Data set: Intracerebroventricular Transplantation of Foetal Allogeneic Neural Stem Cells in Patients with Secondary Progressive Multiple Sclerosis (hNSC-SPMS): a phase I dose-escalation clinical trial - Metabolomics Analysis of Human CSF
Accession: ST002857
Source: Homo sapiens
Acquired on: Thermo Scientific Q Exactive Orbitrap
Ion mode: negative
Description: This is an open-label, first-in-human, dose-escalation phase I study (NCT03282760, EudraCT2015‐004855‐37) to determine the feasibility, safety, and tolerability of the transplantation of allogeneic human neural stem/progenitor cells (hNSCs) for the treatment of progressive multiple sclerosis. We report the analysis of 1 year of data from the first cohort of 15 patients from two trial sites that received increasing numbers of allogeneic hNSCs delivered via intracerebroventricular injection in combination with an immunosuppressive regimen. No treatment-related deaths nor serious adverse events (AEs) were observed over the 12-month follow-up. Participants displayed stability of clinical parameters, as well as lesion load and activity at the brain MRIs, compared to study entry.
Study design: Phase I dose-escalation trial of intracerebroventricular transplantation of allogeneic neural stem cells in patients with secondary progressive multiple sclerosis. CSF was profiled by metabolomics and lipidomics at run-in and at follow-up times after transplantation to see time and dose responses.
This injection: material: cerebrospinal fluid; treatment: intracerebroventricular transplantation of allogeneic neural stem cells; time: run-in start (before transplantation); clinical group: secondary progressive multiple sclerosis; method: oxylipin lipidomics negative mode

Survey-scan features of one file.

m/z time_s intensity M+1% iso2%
355.033 338 7.3e4 - -
375.059 338 7.0e4 - -
121.057 338 5.0e4 - -
282.995 338 2.9e5 - -
633.057 338 2.1e5 - -
549.131 338 1.3e5 - -
208.976 338 1.3e5 - -
529.104 338 1.2e5 - -
301.005 338 1.0e5 - -
544.154 338 6.9e4 - -
560.149 338 6.8e4 - -
565.164 339 2.7e5 48 32
375.042 339 1.1e5 - -
226.987 339 6.2e4 - -
419.051 339 5.9e4 - -
460.849 339 6.6e4 - -
612.134 340 2.1e5 - -
449.044 340 1.7e5 36 -
613.130 340 1.4e5 - -
195.014 340 6.4e4 - -
538.131 340 4.7e4 - -
570.089 340 4.6e4 - -
611.133 340 3.2e5 - -
491.090 340 9.0e4 - -
134.893 340 8.7e4 - -
525.078 340 7.4e4 - -
537.077 340 7.0e4 - -
367.264 340 5.8e4 - -
279.233 340 9.7e4 - -
729.084 340 4.8e4 - -
725.086 341 1.4e5 73 82
509.010 341 1.1e5 - -
313.657 341 1.9e5 - -
165.260 341 1.9e5 - -
167.019 341 1.5e5 - -
707.076 341 1.4e5 - -
581.050 341 1.2e5 - -
312.507 341 1.2e5 - -
164.821 341 1.1e5 - -
709.075 341 1.1e5 69 -
582.050 341 1.1e5 - -
708.076 341 1.0e5 - -
210.066 341 9.4e4 - -
490.998 341 8.1e4 - -
583.027 341 7.4e4 - -
717.106 341 6.7e4 - -
169.034 341 6.2e4 - -
445.333 341 5.8e4 - -
239.445 341 5.5e4 - -
223.375 341 5.5e4 - -
734.095 341 4.9e4 - -
422.190 341 4.6e4 - -
719.104 341 4.5e4 - -
315.057 342 2.4e5 18 11
433.103 342 2.4e5 26 17
300.043 342 2.0e5 20 -
285.065 342 1.7e5 - -
136.047 342 1.7e5 - -
699.186 342 1.7e5 - -
164.818 342 1.6e5 - -
700.187 342 1.5e5 57 -
672.148 342 1.3e5 39 44
211.046 342 1.0e5 - -
313.662 342 9.8e4 - -
241.039 342 7.7e4 - -
139.006 342 7.5e4 - -
150.988 342 6.9e4 - -
243.053 342 6.2e4 - -
238.676 342 5.6e4 - -
227.022 342 5.1e4 - -
489.278 342 4.3e4 - -
713.201 342 4.1e4 74 -
162.893 342 3.6e4 - -
133.068 342 7.4e4 - -
301.041 342 6.9e4 - -
283.086 342 6.8e4 - -
378.276 342 5.0e4 - -
379.269 342 4.6e4 - -
360.085 342 4.0e4 - -
340.203 342 3.5e4 - -
118.961 342 3.3e4 - -
361.080 342 2.6e4 - -
312.501 342 1.7e5 - -
238.673 342 2.9e4 - -
745.117 343 6.7e4 - -
499.365 343 5.4e4 - -
265.148 343 3.7e4 - -
748.117 343 3.6e4 - -
326.187 343 3.2e4 - -
524.111 343 2.3e4 - -
210.070 344 2.4e4 - -
475.131 344 2.6e5 37 23
544.153 344 2.2e4 - -
521.137 344 1.3e5 41 24
613.076 344 1.1e5 56 41
785.054 344 8.5e4 67 68
749.077 344 3.6e4 - -
789.050 344 3.0e4 - -
750.078 344 3.0e4 - -
795.148 345 1.4e5 70 85
432.032 345 2.9e4 - -
433.028 345 2.2e4 - -
659.027 345 1.7e5 56 44
669.120 345 9.1e4 - -
216.124 345 2.8e4 - -
701.074 345 2.7e4 - -
223.145 345 2.0e4 - -
143.045 345 1.3e5 - -
656.069 345 4.0e4 - -
641.014 345 3.7e4 55 -
589.069 346 1.1e5 43 -
597.080 346 8.9e4 - -
598.079 346 5.8e4 56 -
669.459 346 2.7e4 - -
687.114 346 2.5e4 - -
701.166 346 1.8e5 56 29
423.009 346 1.4e5 31 -
699.148 346 1.2e5 47 -
304.964 346 1.0e5 - -
771.116 346 7.3e4 59 54
703.141 346 6.5e4 - -
739.191 346 6.2e4 54 -
477.343 346 5.0e4 - -
680.154 346 4.2e4 - -
715.182 346 3.7e4 - -
705.142 346 3.0e4 - -
232.924 346 2.3e4 - -
419.051 346 3.1e5 32 18
696.147 346 2.7e5 68 57
695.165 346 1.6e5 - -
710.166 346 1.3e5 49 44
347.011 346 1.3e5 24 -
465.056 346 1.0e5 28 20
539.093 346 9.9e4 45 -
734.065 346 8.7e4 - -
681.151 346 6.1e4 - -
389.058 346 5.7e4 - -
682.151 346 5.3e4 64 -
414.997 346 4.6e4 - -
453.038 346 3.9e4 - -
343.053 346 3.4e4 - -
714.162 346 3.1e4 - -
301.006 346 3.0e4 - -
688.150 346 2.7e4 - -
713.056 346 2.5e4 - -
433.011 346 2.0e4 - -
571.111 347 5.9e4 - -
464.096 347 2.5e4 - -
210.066 347 8.1e4 - -
774.206 347 4.2e4 - -
169.034 347 3.7e4 - -
115.039 347 3.5e4 - -
593.479 347 3.5e4 - -
773.204 347 2.9e4 - -
183.030 347 2.6e4 - -
224.031 347 2.3e5 - -
719.149 347 2.1e5 67 80
137.026 347 7.9e4 - -
211.046 347 5.8e4 - -
746.168 347 4.6e4 69 -
150.988 347 4.1e4 - -
415.092 347 3.6e4 - -
193.035 347 2.8e4 - -
573.109 347 2.5e4 - -
165.261 348 2.3e5 - -
164.818 348 1.6e5 - -
164.821 348 7.4e4 - -
313.656 348 5.6e4 - -
312.498 348 4.1e4 - -
640.128 348 4.0e4 - -
734.096 348 1.6e5 72 46
756.114 348 1.1e5 - -
757.114 348 9.8e4 - -
758.114 348 7.9e4 - -
491.997 348 7.1e4 - -
584.047 348 4.9e4 - -
755.133 348 4.0e4 - -
770.131 348 3.4e4 - -
144.065 348 2.0e4 - -
595.494 348 5.6e4 58 -
159.040 348 4.0e4 - -
741.116 348 3.9e4 - -
255.233 349 2.0e5 - -
447.064 349 1.2e5 37 -
357.014 349 1.1e5 23 -
281.249 349 1.0e5 - -
403.306 349 5.9e4 - -
613.542 349 3.6e4 - -
283.264 349 3.2e4 - -
269.212 349 3.2e4 - -
115.014 349 2.5e4 - -
249.135 349 2.4e4 - -
379.269 349 2.4e4 - -
685.152 349 1.4e5 49 48
667.141 349 1.3e5 - -
668.142 349 9.5e4 - -
721.127 349 5.8e4 - -
723.125 349 4.8e4 - -
731.121 350 5.2e4 60 -
565.017 350 3.9e4 - -
